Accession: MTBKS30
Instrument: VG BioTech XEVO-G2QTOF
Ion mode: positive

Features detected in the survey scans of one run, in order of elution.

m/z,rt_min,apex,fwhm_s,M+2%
140.994,10.54,2.0e2,2,-
284.909,10.55,2.0e2,2,-
223.989,10.55,4.1e2,8,-
91.501,10.55,2.3e2,4,-
148.061,10.55,2.1e2,3,-
147.930,10.55,1.4e2,2,-
149.927,10.56,1.3e2,2,-
301.216,10.56,2.0e2,1,-
110.020,10.56,1.9e2,6,-
163.037,10.57,3.6e2,7,-
449.112,10.57,1.3e2,3,-
140.992,10.58,2.3e2,3,-
297.240,10.58,1.5e2,3,-
223.985,10.60,4.2e2,3,-
171.146,10.60,1.6e2,5,-
255.233,10.61,2.0e2,3,-
251.137,10.61,1.2e2,3,-
188.955,10.61,2.5e2,1,-
101.071,10.61,2.4e2,8,-
158.985,10.61,1.4e2,3,-
132.531,10.61,1.3e2,3,-
163.040,10.61,2.6e2,2,-
147.934,10.61,1.6e2,3,-
284.915,10.62,2.8e2,2,-
149.934,10.62,1.7e2,6,-
176.091,10.62,1.3e2,2,-
284.900,10.63,1.5e2,2,-
90.508,10.63,4.7e2,2,-
112.517,10.63,3.3e2,5,-
267.262,10.63,2.3e2,1,-
165.984,10.63,1.4e2,1,-
182.961,10.64,3.3e2,5,-
255.238,10.64,2.9e2,1,-
85.076,10.64,2.5e2,7,-
91.504,10.64,2.2e2,2,-
284.909,10.65,3.1e2,3,-
132.529,10.65,1.9e2,2,-
354.409,10.65,1.5e2,1,-
111.525,10.65,2.7e2,3,-
255.228,10.65,2.7e2,2,-
158.986,10.65,1.5e2,3,-
149.026,10.65,1.2e2,6,-
188.959,10.66,1.8e2,1,-
255.232,10.66,1.7e2,2,-
160.099,10.66,1.6e2,1,-
267.270,10.67,2.6e2,3,-
190.957,10.67,2.4e2,2,-
130.047,10.67,1.3e2,2,-
223.987,10.67,4.3e2,3,-
132.532,10.68,1.3e2,1,-
171.148,10.69,1.4e2,3,-
186.978,10.69,3.0e2,3,-
141.980,10.69,1.8e2,1,-
101.072,10.69,2.5e2,1,-
284.264,10.69,2.0e2,2,-
131.533,10.70,3.6e2,5,-
130.047,10.70,3.0e2,2,-
148.061,10.71,1.4e2,2,-
224.164,10.71,1.4e2,2,-
190.959,10.71,2.0e2,2,-
171.144,10.71,1.6e2,1,-
156.990,10.72,1.9e2,6,-
121.064,10.72,1.3e2,5,-
147.077,10.72,1.3e2,5,-
102.129,10.72,1.3e2,4,-
85.079,10.73,1.6e2,4,-
91.507,10.73,1.5e2,2,-
130.050,10.73,2.3e2,6,-
182.964,10.73,1.7e2,3,-
132.529,10.73,1.4e2,3,-
284.910,10.74,3.1e2,5,-
186.977,10.74,2.5e2,1,-
114.017,10.74,1.7e2,3,-
195.995,10.74,1.4e2,5,-
283.258,10.74,3.9e2,2,-
140.995,10.74,3.0e2,6,-
109.522,10.74,1.7e2,4,-
160.982,10.74,1.2e2,4,-
113.016,10.74,4.0e2,5,-
91.504,10.74,4.0e2,7,-
90.509,10.74,3.1e2,3,-
102.125,10.74,1.9e2,2,-
281.250,10.74,1.8e2,2,-
338.273,10.77,2.2e2,3,-
158.959,10.77,1.3e2,3,-
338.282,10.78,1.7e2,3,-
147.072,10.78,1.5e2,2,-
156.994,10.78,1.2e2,3,-
141.984,10.79,1.8e2,5,-
715.446,10.79,1.7e2,2,-
284.262,10.79,1.3e2,4,-
149.930,10.79,2.0e2,1,-
286.906,10.79,1.6e2,1,-
160.985,10.79,1.4e2,3,-
607.273,10.79,1.4e2,2,-
482.323,10.80,3.1e2,2,-
449.257,10.80,2.1e2,5,-
487.222,10.80,1.8e2,2,-
188.960,10.80,1.7e2,2,-
338.277,10.81,4.4e2,4,-
607.258,10.82,3.8e2,1,-
431.241,10.82,1.4e2,3,-
284.908,10.83,2.2e2,3,-
299.258,10.83,1.6e2,2,-
338.271,10.83,4.9e2,2,-
449.266,10.83,2.8e2,5,-
431.267,10.83,2.1e2,4,-
363.310,10.83,2.0e2,3,-
407.332,10.83,1.4e2,6,-
227.207,10.83,1.3e2,2,-
171.153,10.84,2.3e2,4,-
249.259,10.84,2.0e2,2,-
284.265,10.85,3.0e2,3,-
635.422,10.85,2.5e2,2,-
319.283,10.85,2.7e2,6,-
487.212,10.85,1.9e2,5,-
401.270,10.85,1.3e2,2,-
452.389,10.85,1.3e2,3,-
679.456,10.86,1.5e2,3,-
235.204,10.86,1.4e2,2,-
597.462,10.86,1.4e2,3,-
408.367,10.86,2.4e2,4,-
377.330,10.86,2.2e2,3,-
123.119,10.86,1.6e2,11,-
487.231,10.87,2.5e2,6,-
758.572,10.87,1.6e2,7,-
143.124,10.87,1.4e2,3,-
213.224,10.87,1.2e2,14,-
466.415,10.88,2.1e2,13,-
553.444,10.88,1.7e2,5,-
636.423,10.88,1.6e2,8,-
213.218,10.88,1.6e2,5,-
255.208,10.88,1.5e2,6,-
171.145,10.88,4.2e2,7,-
634.417,10.88,2.6e2,6,-
223.990,10.88,2.4e2,6,-
200.126,10.88,2.3e2,8,-
509.404,10.88,2.3e2,9,-
449.114,10.88,1.7e2,8,-
221.151,10.88,1.2e2,3,-
482.410,10.89,4.1e2,2,-
615.407,10.89,4.1e2,3,-
265.251,10.89,3.0e2,6,-
281.256,10.89,3.0e2,5,-
355.282,10.89,2.3e2,7,-
373.251,10.89,2.1e2,9,-
445.107,10.89,2.0e2,2,-
253.216,10.89,1.6e2,11,-
527.438,10.89,1.6e2,5,-
591.398,10.90,4.6e2,6,-
702.530,10.90,3.5e2,7,-
658.522,10.90,3.1e2,5,-
547.353,10.90,2.9e2,12,-
378.331,10.90,2.2e2,8,-
90.503,10.90,2.1e2,13,-
373.257,10.90,1.9e2,8,-
137.130,10.90,1.4e2,8,-
209.157,10.90,1.3e2,7,-
421.351,10.93,4.9e2,8,-
422.382,10.93,4.4e2,7,-
465.384,10.93,3.6e2,6,-
591.384,10.93,3.3e2,10,-
679.441,10.93,3.3e2,11,-
614.489,10.93,3.2e2,14,-
631.398,10.93,2.6e2,7,-
343.224,10.93,2.6e2,7,-
109.101,10.93,2.5e2,10,-
197.113,10.93,2.3e2,5,-
649.399,10.93,2.2e2,7,-
282.280,10.93,2.2e2,7,-
503.344,10.93,2.2e2,6,-
207.159,10.93,2.2e2,6,-
251.166,10.93,2.1e2,8,-
227.201,10.93,1.8e2,14,-
163.038,10.93,1.7e2,5,-
439.384,10.93,1.5e2,7,-
97.101,10.93,1.4e2,13,-
273.178,10.93,1.4e2,7,-
510.429,10.93,1.2e2,8,-
344.228,10.93,1.2e2,6,-
435.291,10.95,4.6e2,10,-
365.248,10.95,4.5e2,6,-
146.985,10.95,3.5e2,12,-
436.296,10.95,2.5e2,6,-
407.263,10.95,2.4e2,6,-
227.196,10.95,2.4e2,10,-
207.140,10.95,2.0e2,14,-
767.494,10.95,1.9e2,9,-
121.064,10.95,1.4e2,10,-
163.114,10.97,5.1e2,10,-
315.195,10.97,4.4e2,7,-
382.245,10.97,4.3e2,7,-
291.193,10.97,4.1e2,8,-
249.255,10.97,3.9e2,13,-
354.408,10.97,2.9e2,8,-
241.216,10.97,2.7e2,11,-
282.250,10.97,2.3e2,13,-
460.313,10.97,2.2e2,8,-
151.096,10.97,2.0e2,17,-
249.149,10.97,2.0e2,9,-
